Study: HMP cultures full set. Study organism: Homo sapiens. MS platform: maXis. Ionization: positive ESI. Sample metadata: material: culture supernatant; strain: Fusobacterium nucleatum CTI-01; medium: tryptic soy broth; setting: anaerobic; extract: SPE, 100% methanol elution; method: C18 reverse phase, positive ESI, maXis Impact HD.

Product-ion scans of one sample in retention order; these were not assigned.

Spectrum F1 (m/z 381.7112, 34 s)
{"ms2": [[84.0446, 8], [84.0819, 6], [91.0519, 6], [110.0713, 4], [118.0671, 5], [119.0485, 10], [129.0646, 4], [129.1020, 23], [136.0755, 100], [137.0787, 9], [147.0431, 9], [181.0983, 14], [215.1397, 22], [216.1460, 5], [239.1490, 7], [240.1383, 5], [291.1779, 5], [292.1320, 9], [364.6818, 7], [367.2075, 4], [381.7128, 9]]}

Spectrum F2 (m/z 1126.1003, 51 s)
{"ms2": [[144.0798, 4], [146.0599, 14], [188.0700, 78], [189.0725, 7], [205.0973, 100], [206.1010, 8], [922.0092, 37], [923.0087, 7]]}

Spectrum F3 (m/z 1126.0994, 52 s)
{"ms2": [[132.0810, 5], [146.0589, 24], [188.0360, 4], [188.0699, 80], [189.0747, 10], [205.0974, 100], [206.0999, 20], [250.9171, 5], [922.0065, 36], [922.9911, 5], [943.9929, 6]]}

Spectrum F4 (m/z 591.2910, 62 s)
{"ms2": [[83.0652, 9], [110.0741, 17], [129.1084, 7], [138.0639, 9], [157.0933, 9], [158.0602, 6], [178.1324, 7], [223.1569, 18], [233.1487, 6], [251.1691, 6], [285.1049, 9], [332.1443, 29], [333.1491, 13], [361.2022, 7], [411.7268, 6], [425.7278, 8], [474.2553, 25], [495.2572, 10], [504.2620, 11], [517.7722, 8], [582.2850, 13], [591.2957, 100]]}

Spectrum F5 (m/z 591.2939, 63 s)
{"ms2": [[110.0688, 22], [130.1063, 13], [157.0941, 14], [178.1309, 22], [223.1558, 33], [225.1461, 8], [230.1398, 9], [235.0931, 11], [239.1426, 11], [240.1394, 12], [244.1254, 14], [318.6719, 8], [332.1483, 42], [333.1607, 9], [367.1855, 9], [380.2277, 9], [392.1215, 9], [467.1245, 8], [468.2343, 9], [474.2464, 14], [579.1832, 9], [591.2943, 100]]}

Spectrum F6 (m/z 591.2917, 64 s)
{"ms2": [[110.0697, 33], [129.1001, 15], [151.0257, 11], [178.1312, 19], [185.1019, 13], [223.1588, 44], [235.0882, 14], [239.1463, 10], [251.1532, 18], [252.1608, 16], [332.1468, 69], [333.1449, 13], [334.1473, 11], [361.1981, 12], [368.1866, 10], [370.0798, 9], [381.1213, 10], [425.7299, 11], [474.2555, 19], [501.2291, 10], [589.3343, 14], [591.2935, 100]]}

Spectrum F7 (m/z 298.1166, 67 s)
{"ms2": [[84.0786, 14], [99.0465, 6], [110.0727, 5], [115.0763, 6], [120.0544, 5], [120.0819, 7], [121.0990, 6], [158.1391, 5], [183.1479, 5], [209.0609, 6], [211.1481, 7], [212.1531, 5], [217.0349, 5], [225.1068, 6], [235.1149, 5], [238.1173, 5], [245.8931, 5], [258.9368, 5], [259.0466, 6], [265.1479, 5], [289.9042, 5], [298.1181, 100]]}

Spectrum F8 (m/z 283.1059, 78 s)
{"ms2": [[101.0966, 7], [104.9461, 4], [110.0692, 4], [136.0737, 6], [147.1173, 6], [150.0964, 4], [159.0911, 6], [166.0949, 11], [181.1345, 4], [245.1234, 4], [266.2335, 4], [276.1782, 4], [278.3347, 3], [281.1209, 5], [281.1918, 3], [283.1080, 100]]}

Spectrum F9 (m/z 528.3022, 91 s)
{"ms2": [[110.0696, 9], [130.1027, 4], [152.1060, 5], [183.1492, 69], [184.1589, 13], [199.1095, 11], [211.1461, 24], [217.1169, 71], [218.1255, 7], [266.1917, 5], [268.1666, 9], [301.1602, 5], [312.1919, 100], [313.1926, 19], [318.1110, 4], [318.1645, 55], [319.1698, 14], [337.1610, 5], [410.1764, 5], [431.2520, 8], [510.2938, 7], [528.3062, 99]]}

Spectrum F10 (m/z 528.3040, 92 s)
{"ms2": [[183.1462, 43], [184.1481, 16], [199.1027, 9], [202.0173, 6], [211.1467, 38], [217.1163, 66], [232.1335, 6], [244.1376, 8], [267.0778, 6], [312.1894, 100], [313.1628, 6], [313.1878, 9], [318.1705, 43], [319.1732, 7], [323.0244, 9], [341.2214, 13], [357.0703, 7], [421.1473, 6], [510.2983, 11], [525.3268, 15], [526.5012, 7], [528.3063, 68]]}

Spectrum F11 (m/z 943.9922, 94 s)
{"ms2": [[109.1013, 7], [247.9341, 6], [249.1420, 12], [252.9666, 7], [389.2884, 8], [416.0016, 10], [418.9708, 10], [421.2246, 7], [458.9998, 12], [463.7417, 8], [477.0254, 7], [524.5151, 7], [531.6939, 6], [534.2173, 7], [549.4819, 8], [628.3215, 9], [631.4921, 6], [657.3273, 6], [725.6511, 9], [761.2095, 8], [768.9661, 7], [943.9902, 100]]}

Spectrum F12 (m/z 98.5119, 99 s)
{"ms2": [[86.0102, 30], [87.0030, 100], [96.0071, 85]]}

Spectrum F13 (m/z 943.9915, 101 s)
{"ms2": [[82.9419, 5], [163.0609, 5], [271.1493, 5], [371.0637, 6], [393.8216, 7], [456.9220, 5], [462.0619, 5], [494.5073, 7], [556.0242, 5], [586.9571, 4], [587.8060, 5], [589.6923, 4], [591.6777, 5], [622.8044, 5], [627.0474, 5], [635.3704, 4], [710.4265, 6], [760.6631, 6], [787.2311, 6], [804.7296, 5], [818.2842, 7], [943.9957, 100]]}

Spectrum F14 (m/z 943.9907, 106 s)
{"ms2": [[260.9986, 10], [269.0459, 8], [338.9981, 7], [342.9787, 8], [347.0042, 10], [390.9263, 11], [431.7401, 6], [451.0732, 7], [472.6753, 9], [472.7701, 8], [503.1135, 6], [577.9960, 8], [587.9536, 7], [610.8412, 9], [641.8259, 8], [680.4198, 8], [689.9262, 9], [751.1571, 10], [764.2440, 8], [775.6370, 8], [856.6262, 9], [943.9902, 100]]}

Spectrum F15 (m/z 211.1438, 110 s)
{"ms2": [[82.9831, 7], [84.9603, 12], [86.0948, 17], [98.0590, 13], [114.0906, 7], [116.0695, 10], [124.9823, 7], [131.0082, 17], [144.0019, 7], [151.0771, 8], [153.0946, 15], [155.1508, 7], [156.9780, 11], [162.0105, 7], [166.1355, 5], [182.9926, 10], [183.1478, 5], [186.9389, 7], [186.9627, 13], [187.9611, 15], [211.1461, 100]]}

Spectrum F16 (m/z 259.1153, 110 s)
{"ms2": [[84.9631, 9], [86.0956, 9], [109.0671, 7], [110.0717, 14], [116.0717, 17], [120.0824, 19], [123.1218, 8], [129.0999, 11], [143.1171, 15], [158.1366, 8], [167.0237, 16], [175.0788, 11], [184.0682, 10], [200.9244, 7], [215.9621, 11], [217.0168, 9], [217.0901, 7], [219.0439, 7], [219.9339, 10], [238.1708, 6], [240.1799, 7], [259.1154, 100]]}

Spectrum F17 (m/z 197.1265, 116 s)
{"ms2": [[90.0629, 14], [107.0824, 11], [124.1104, 20], [126.9996, 9], [145.0975, 10], [154.0956, 12], [156.9406, 7], [161.0453, 10], [163.0746, 7], [169.1378, 7], [174.9695, 17], [180.0950, 7], [181.1233, 7], [187.9266, 9], [195.1288, 12], [197.1282, 100]]}

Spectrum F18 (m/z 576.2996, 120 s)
{"ms2": [[110.0720, 26], [120.0813, 47], [155.0930, 26], [213.1240, 48], [216.1245, 14], [217.1279, 16], [226.1172, 15], [235.1176, 15], [245.1295, 50], [266.1290, 40], [314.1713, 100], [314.6596, 14], [315.1608, 14], [331.1595, 23], [405.7257, 14], [419.7180, 14], [420.2133, 23], [428.2189, 41], [429.2151, 18], [468.2451, 13], [573.3171, 15], [576.2946, 70]]}

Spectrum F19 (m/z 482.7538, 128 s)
{"ms2": [[126.0542, 6], [129.0997, 8], [130.0513, 15], [131.0559, 7], [136.0734, 8], [147.0737, 9], [173.0913, 7], [180.0930, 7], [181.0969, 6], [207.1152, 9], [209.1235, 6], [210.1221, 7], [227.1092, 10], [228.1213, 9], [233.1264, 13], [244.1301, 100], [245.1338, 7], [246.1326, 6], [255.1381, 8], [270.1415, 29], [280.1672, 11], [403.2253, 8]]}

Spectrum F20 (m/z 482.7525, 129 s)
{"ms2": [[84.0793, 11], [86.0976, 8], [130.0504, 9], [136.0749, 17], [147.0772, 20], [173.0945, 7], [179.1176, 8], [217.1310, 8], [227.1038, 11], [233.1293, 9], [244.1292, 100], [244.1766, 7], [245.1321, 24], [246.1339, 9], [255.1355, 6], [261.1238, 6], [270.1462, 35], [271.1436, 9], [280.1661, 9], [290.1592, 6], [377.2086, 6], [425.2471, 8]]}

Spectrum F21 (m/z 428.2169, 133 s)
{"ms2": [[84.0462, 45], [86.0961, 91], [101.0727, 19], [110.0707, 65], [129.1023, 21], [157.1327, 17], [166.0609, 31], [183.1485, 60], [199.1830, 18], [203.1001, 32], [211.1444, 90], [212.1453, 20], [217.0834, 21], [217.1208, 24], [269.1069, 24], [296.1653, 32], [314.1737, 21], [316.1879, 100], [324.2348, 22], [380.1774, 52], [380.6744, 43], [381.1807, 18]]}

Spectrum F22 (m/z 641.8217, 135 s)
{"ms2": [[84.0429, 9], [110.0713, 22], [155.0924, 11], [207.1250, 12], [208.1049, 8], [217.1175, 50], [235.1164, 26], [241.1134, 12], [252.0822, 11], [266.1231, 16], [269.1062, 51], [270.1098, 9], [314.1700, 100], [315.1714, 15], [363.1759, 15], [380.1675, 8], [391.1718, 8], [397.1641, 23], [485.2366, 14], [524.3074, 7], [533.7681, 16], [641.8198, 87]]}

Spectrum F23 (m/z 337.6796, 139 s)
{"ms2": [[84.0443, 5], [130.0495, 12], [136.0753, 7], [143.1178, 69], [144.1208, 5], [147.0766, 16], [171.1128, 16], [227.1029, 11], [233.1287, 17], [244.1292, 100], [245.1321, 12], [261.1233, 12]]}

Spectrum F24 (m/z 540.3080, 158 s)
{"ms2": [[86.0957, 20], [141.1034, 10], [155.1169, 14], [183.1119, 7], [183.1501, 11], [195.1123, 5], [200.1399, 60], [201.1398, 8], [211.1435, 11], [215.1388, 100], [216.1412, 13], [228.1343, 17], [294.1787, 4], [308.1945, 7], [316.1866, 7], [409.2452, 4], [417.7387, 12], [418.2390, 6], [537.2993, 6]]}

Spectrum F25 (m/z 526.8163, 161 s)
{"ms2": [[120.0803, 5], [127.0864, 25], [155.0815, 23], [229.1546, 100], [230.1572, 7], [302.1504, 11], [376.2238, 8], [425.2104, 10], [425.7115, 5]]}

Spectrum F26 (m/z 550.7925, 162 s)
{"ms2": [[120.0803, 5], [127.0862, 5], [133.0601, 5], [136.0755, 26], [155.0811, 17], [183.1486, 10], [213.0869, 8], [217.1335, 12], [230.1135, 100], [231.1159, 11], [235.1443, 17], [245.1278, 8], [252.1343, 4], [263.1384, 9], [337.2233, 12], [360.1919, 4], [365.2184, 19], [366.2225, 4]]}

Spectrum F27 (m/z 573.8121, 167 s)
{"ms2": [[171.1492, 15], [199.1440, 13], [230.1144, 9], [426.2155, 6], [474.7440, 100], [475.2458, 64], [475.7457, 14]]}

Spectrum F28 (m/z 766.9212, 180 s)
{"ms2": [[120.0803, 18], [169.1316, 38], [195.1112, 13], [217.1337, 16], [227.1019, 20], [230.1158, 17], [245.1162, 20], [310.1392, 38], [342.1829, 19], [344.1807, 100], [345.1821, 27], [381.2120, 33], [409.2083, 27], [455.2634, 27], [472.2885, 14], [480.2789, 14], [508.2747, 81], [509.2784, 22], [583.3226, 66], [584.3259, 20], [607.3440, 56], [608.3597, 14]]}

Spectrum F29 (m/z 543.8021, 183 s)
{"ms2": [[86.0944, 19], [116.0691, 100], [117.0728, 10], [120.0550, 12], [120.0777, 9], [126.1296, 8], [217.1158, 8], [228.1029, 8], [229.1538, 68], [233.1380, 30], [261.1398, 7], [355.1635, 7], [358.1858, 10], [411.2125, 7], [451.4882, 19], [484.2786, 8], [498.4921, 33], [498.9800, 10], [507.4987, 20], [526.5087, 11], [532.2672, 7], [534.3143, 7]]}

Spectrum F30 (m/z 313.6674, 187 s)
{"ms2": [[82.0635, 6], [86.0966, 11], [116.0689, 58], [118.0636, 6], [132.0260, 8], [160.0498, 18], [172.0217, 6], [178.0609, 56], [179.0672, 9], [186.0986, 6], [188.0473, 15], [200.1650, 6], [206.0542, 33], [211.0358, 8], [211.1407, 10], [217.0730, 13], [222.9404, 6], [231.0852, 14], [273.1337, 100], [274.1356, 8], [301.1303, 34], [312.1456, 6]]}

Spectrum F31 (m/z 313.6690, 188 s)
{"ms2": [[86.0971, 11], [116.0689, 68], [160.0490, 23], [178.0612, 53], [179.0621, 6], [183.1436, 12], [185.0730, 6], [186.0961, 9], [187.0613, 5], [188.0472, 18], [195.1414, 5], [201.1183, 5], [206.0561, 34], [207.0602, 7], [217.0717, 5], [239.9895, 5], [255.1159, 7], [273.1340, 100], [274.1371, 12], [290.1230, 7], [301.1308, 63], [302.1241, 6]]}

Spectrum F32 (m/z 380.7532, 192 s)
{"ms2": [[110.0721, 6], [116.0720, 67], [122.0746, 13], [131.0001, 7], [145.9389, 7], [164.0833, 7], [170.0937, 6], [171.0101, 10], [179.0515, 7], [182.0892, 17], [183.1518, 13], [199.1513, 6], [209.0747, 6], [222.8895, 7], [253.1710, 8], [254.2098, 6], [291.1547, 10], [294.2176, 100], [295.2164, 15], [315.0250, 7], [319.9574, 7], [336.1191, 7]]}

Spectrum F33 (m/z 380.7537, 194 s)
{"ms2": [[102.0575, 14], [115.9582, 11], [116.0702, 95], [122.0933, 12], [160.9503, 12], [164.0811, 13], [165.0504, 11], [182.0906, 11], [193.0856, 12], [216.0800, 17], [228.1055, 13], [229.1568, 28], [247.1457, 15], [261.0186, 14], [282.0835, 14], [285.0817, 13], [285.9147, 19], [287.1598, 11], [294.2162, 100], [296.1840, 11], [332.2031, 12], [339.1445, 13]]}

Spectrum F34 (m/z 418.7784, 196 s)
{"ms2": [[84.0808, 9], [87.1064, 5], [115.0832, 6], [127.0927, 5], [130.0480, 5], [144.1033, 36], [147.0760, 20], [220.9607, 5], [226.9629, 4], [227.1023, 27], [244.1293, 50], [245.1282, 6], [256.2270, 100], [257.1257, 4], [257.2386, 11], [275.1395, 4], [283.7349, 5], [297.2188, 5], [369.3151, 19], [370.3120, 7], [397.3040, 42], [398.3020, 12]]}

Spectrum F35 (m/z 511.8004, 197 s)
{"ms2": [[133.0610, 7], [142.0863, 24], [213.0878, 14], [230.1139, 100], [231.1163, 11], [254.2104, 65], [255.2179, 12], [337.2211, 9], [365.2165, 14], [401.2776, 11], [429.2743, 21]]}

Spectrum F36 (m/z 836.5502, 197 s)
{"ms2": [[126.0904, 16], [144.0999, 34], [147.0780, 19], [153.0770, 9], [159.0128, 12], [169.1348, 18], [197.1364, 11], [216.1059, 11], [227.0722, 9], [244.1299, 61], [253.0779, 9], [256.2296, 100], [257.2287, 13], [295.1038, 10], [369.2933, 9], [440.2509, 76], [441.2470, 14], [542.1865, 9], [550.4323, 11], [593.4365, 28], [725.3524, 10], [836.5522, 76]]}

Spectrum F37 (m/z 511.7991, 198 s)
{"ms2": [[133.0603, 5], [142.0860, 24], [213.0851, 7], [230.1127, 100], [231.1168, 14], [252.1326, 4], [254.2117, 59], [255.2137, 8], [337.2242, 8], [365.2184, 9], [401.2827, 10], [429.2752, 17]]}

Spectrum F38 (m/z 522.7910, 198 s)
{"ms2": [[132.0789, 6], [142.0847, 47], [178.1302, 6], [221.1717, 6], [230.1145, 33], [231.1484, 6], [254.2120, 100], [255.2127, 7], [316.1661, 13], [359.2028, 11], [401.2895, 14], [429.2625, 7], [436.7213, 22], [458.2189, 9], [466.7286, 9], [467.2225, 7], [477.2225, 6], [501.2765, 11], [502.2693, 8], [507.5000, 6], [514.2831, 23], [522.7908, 86]]}

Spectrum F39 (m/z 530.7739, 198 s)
{"ms2": [[142.0960, 9], [155.0809, 8], [229.1561, 10], [254.2079, 23], [272.1335, 7], [275.2168, 10], [325.6564, 7], [332.6633, 17], [334.1527, 10], [362.1822, 8], [376.9790, 7], [380.1863, 7], [402.7534, 7], [430.1899, 9], [473.7602, 8], [474.7143, 11], [486.7647, 14], [522.2581, 25], [522.7490, 13], [523.2677, 14], [524.7531, 8], [530.7761, 100]]}

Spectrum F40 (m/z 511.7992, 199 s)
{"ms2": [[133.0612, 7], [142.0858, 14], [213.0861, 10], [230.1133, 100], [231.1173, 13], [254.2120, 59], [255.2163, 11], [337.2236, 11], [365.2157, 6], [401.2765, 14], [429.2742, 15], [430.2802, 6]]}

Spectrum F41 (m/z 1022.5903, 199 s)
{"ms2": [[142.0853, 31], [155.0818, 10], [213.0897, 5], [240.1705, 4], [252.1312, 8], [254.2109, 100], [255.2141, 23], [337.2261, 11], [338.2222, 5], [344.1817, 4], [345.1855, 4], [365.2147, 9], [401.2658, 5], [440.2509, 4], [594.3230, 14], [793.4805, 5], [1022.5908, 81]]}

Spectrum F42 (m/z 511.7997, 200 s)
{"ms2": [[133.0508, 5], [133.0616, 6], [142.0862, 13], [191.0291, 5], [210.2218, 5], [212.1029, 5], [213.0864, 20], [215.1370, 5], [230.1136, 100], [231.1214, 17], [237.1185, 4], [245.1197, 6], [254.2139, 59], [256.2211, 6], [301.0966, 6], [337.2237, 13], [365.2165, 20], [382.0133, 5], [401.2794, 14], [402.2932, 12], [429.2635, 5], [497.7932, 6]]}

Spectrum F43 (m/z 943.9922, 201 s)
{"ms2": [[136.0739, 8], [141.1068, 11], [218.1573, 9], [225.9697, 9], [227.1000, 8], [256.2276, 52], [303.0544, 9], [344.1898, 18], [355.2750, 17], [399.0603, 8], [407.8802, 8], [458.3700, 9], [469.2126, 8], [482.8973, 9], [574.3258, 8], [588.3117, 16], [767.9913, 9], [778.4722, 10], [821.3630, 9], [850.2863, 8], [904.1726, 9], [943.9964, 100]]}

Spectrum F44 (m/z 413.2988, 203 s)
{"ms2": [[82.0647, 7], [137.0612, 5], [140.1066, 4], [142.0858, 55], [144.0824, 4], [144.1056, 8], [167.1610, 4], [197.1192, 6], [230.9487, 4], [241.1531, 23], [254.2109, 71], [255.2101, 9], [270.2440, 4], [301.1783, 11], [302.1859, 6], [305.0555, 4], [309.9610, 5], [343.8783, 4], [350.9448, 4], [387.1223, 4], [408.7271, 4], [413.3008, 100]]}

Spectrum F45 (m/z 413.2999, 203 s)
{"ms2": [[82.0652, 7], [116.0016, 10], [126.1032, 8], [142.0843, 100], [166.8667, 8], [168.9657, 11], [189.9801, 8], [216.9217, 7], [241.1564, 15], [242.0080, 8], [254.2129, 42], [292.2175, 10], [300.1564, 8], [301.2271, 10], [303.0637, 10], [313.2011, 10], [319.9738, 9], [341.0184, 8], [359.0357, 8], [394.9814, 7], [405.7347, 9], [413.2954, 99]]}

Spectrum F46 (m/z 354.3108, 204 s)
{"ms2": [[74.9311, 7], [97.9966, 5], [113.9658, 4], [115.0855, 19], [116.0911, 5], [121.0671, 4], [131.0692, 4], [155.1176, 4], [175.0350, 3], [207.0318, 4], [226.0423, 4], [234.0503, 3], [237.0112, 4], [240.1184, 4], [240.1691, 3], [240.2341, 40], [241.0858, 4], [241.2390, 5], [250.1666, 3], [306.2070, 4], [352.1813, 5], [354.3124, 100]]}

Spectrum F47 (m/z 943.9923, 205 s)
{"ms2": [[84.0816, 15], [86.0949, 9], [179.1170, 12], [255.0114, 8], [271.0437, 8], [290.1362, 8], [296.1319, 10], [363.1865, 8], [388.1432, 9], [395.2051, 9], [403.0732, 10], [415.6852, 9], [439.3627, 19], [441.7339, 11], [448.8984, 9], [523.0123, 9], [545.6813, 12], [624.0278, 9], [746.4208, 8], [850.4534, 10], [865.3953, 9], [943.9894, 100]]}

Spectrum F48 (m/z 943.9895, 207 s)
{"ms2": [[156.0840, 7], [206.9337, 7], [231.1355, 12], [268.0945, 7], [317.9131, 7], [347.1758, 9], [412.6705, 7], [416.2234, 7], [447.9783, 7], [461.3003, 7], [506.7460, 7], [508.2502, 7], [607.2864, 9], [723.5233, 7], [729.3665, 7], [740.0640, 7], [748.1199, 10], [844.8310, 9], [898.9965, 7], [901.4186, 10], [922.3163, 9], [943.9940, 100]]}

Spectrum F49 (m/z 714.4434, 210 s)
{"ms2": [[84.0430, 5], [102.0407, 2], [115.0729, 2], [120.0793, 4], [142.0852, 3], [209.0932, 4], [214.1802, 15], [217.1353, 5], [229.1565, 20], [242.1661, 2], [245.1226, 2], [254.2095, 5], [311.2306, 6], [312.2381, 2], [339.2273, 2], [367.1975, 3], [376.2143, 3], [486.2935, 16], [487.2996, 5], [519.9765, 2], [583.3508, 3], [714.4428, 100]]}

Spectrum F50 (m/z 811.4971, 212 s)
{"ms2": [[142.0862, 22], [143.0894, 7], [155.0811, 4], [229.1547, 5], [254.2111, 100], [255.2121, 14], [286.1761, 4], [383.2299, 24], [384.2320, 6], [401.2823, 5], [429.2748, 14], [430.2790, 6], [811.4938, 90]]}

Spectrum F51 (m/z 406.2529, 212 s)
{"ms2": [[86.1001, 17], [131.0001, 21], [142.0835, 67], [205.0964, 18], [220.9558, 27], [229.1521, 54], [240.2216, 16], [246.0904, 16], [246.1267, 22], [250.9337, 26], [254.2115, 100], [255.2116, 34], [255.2356, 20], [257.1251, 15], [266.1011, 23], [279.1126, 27], [286.1834, 17], [310.0907, 17], [323.8586, 20], [337.9730, 25], [358.0889, 15], [401.2885, 20]]}

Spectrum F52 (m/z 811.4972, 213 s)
{"ms2": [[115.9583, 7], [142.0876, 28], [201.1381, 8], [215.1261, 6], [229.1617, 9], [242.9859, 5], [252.1698, 5], [254.2130, 100], [255.2133, 37], [257.0235, 10], [274.0967, 6], [286.1825, 5], [340.1966, 8], [383.2245, 20], [401.2769, 12], [402.2883, 7], [429.2659, 6], [443.1971, 5], [557.2429, 6], [606.6249, 5], [701.2907, 5], [811.5037, 80]]}

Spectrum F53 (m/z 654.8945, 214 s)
{"ms2": [[120.0820, 15], [126.0388, 10], [126.0914, 10], [144.1015, 27], [145.1076, 12], [213.0692, 11], [227.1027, 75], [229.1168, 15], [245.1133, 13], [256.2271, 60], [342.1779, 13], [344.1849, 100], [345.1868, 22], [352.4370, 12], [413.9934, 10], [419.7855, 15], [455.2262, 13], [455.2621, 29], [472.2961, 11], [555.3228, 15], [583.3234, 71], [584.3234, 15]]}

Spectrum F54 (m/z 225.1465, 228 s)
{"ms2": [[110.0609, 15], [113.9637, 30], [115.0355, 12], [124.9808, 18], [126.9523, 14], [129.9943, 15], [150.0180, 12], [159.9721, 7], [175.0955, 12], [178.1283, 10], [179.0076, 8], [182.9951, 15], [199.9736, 5], [200.9723, 22], [225.1450, 100]]}

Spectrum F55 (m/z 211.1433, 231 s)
{"ms2": [[82.0661, 10], [86.0978, 7], [112.9910, 11], [123.0430, 9], [149.0038, 11], [150.0666, 12], [153.0907, 11], [167.0474, 14], [181.9116, 6], [182.1299, 14], [183.0172, 10], [185.0186, 10], [185.1240, 9], [185.9823, 7], [186.9633, 9], [201.1079, 14], [204.9767, 8], [211.1467, 100]]}

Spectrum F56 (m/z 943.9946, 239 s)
{"ms2": [[136.0621, 9], [226.9807, 7], [256.0832, 7], [279.1068, 7], [287.8356, 7], [290.1417, 8], [353.8685, 9], [376.0199, 8], [379.4352, 8], [422.9104, 7], [472.2199, 8], [553.1760, 9], [631.2467, 8], [676.8904, 8], [700.9058, 10], [734.7714, 9], [776.1653, 9], [795.0303, 11], [881.8228, 7], [886.7159, 7], [930.4651, 9], [943.9907, 100]]}

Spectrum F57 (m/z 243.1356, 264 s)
{"ms2": [[97.0650, 8], [120.0813, 11], [131.9767, 8], [159.9710, 9], [185.0008, 7], [195.0261, 8], [197.0064, 7], [201.2044, 28], [202.9999, 7], [222.9913, 6], [225.1612, 7], [243.1379, 100]]}

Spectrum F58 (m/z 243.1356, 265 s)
{"ms2": [[77.0040, 9], [89.9626, 5], [91.0585, 10], [154.0750, 5], [163.9790, 5], [167.1973, 5], [179.0696, 5], [182.0300, 9], [191.1115, 7], [203.0752, 11], [207.0085, 9], [212.0772, 8], [217.1580, 9], [238.8026, 4], [243.1355, 100]]}

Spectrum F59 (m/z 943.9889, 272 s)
{"ms2": [[193.1205, 5], [283.1304, 6], [311.1870, 5], [349.0208, 6], [392.4399, 7], [412.0015, 6], [508.9393, 5], [540.9485, 7], [556.2631, 6], [613.9001, 6], [629.3444, 6], [643.0371, 6], [690.9949, 9], [701.5853, 6], [706.3222, 6], [716.4461, 7], [805.9144, 6], [807.1273, 12], [814.0074, 6], [875.3480, 6], [916.9832, 5], [943.9886, 100]]}

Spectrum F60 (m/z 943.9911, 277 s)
{"ms2": [[185.0969, 6], [233.1332, 8], [242.9536, 7], [300.9695, 10], [305.0577, 10], [305.1212, 7], [314.8919, 7], [343.0254, 9], [343.9396, 7], [348.1559, 6], [415.2755, 7], [434.0032, 8], [477.0082, 8], [490.0259, 7], [532.8977, 8], [551.0948, 6], [552.9667, 7], [668.7273, 6], [771.6647, 7], [836.9906, 7], [941.8244, 9], [943.9955, 100]]}
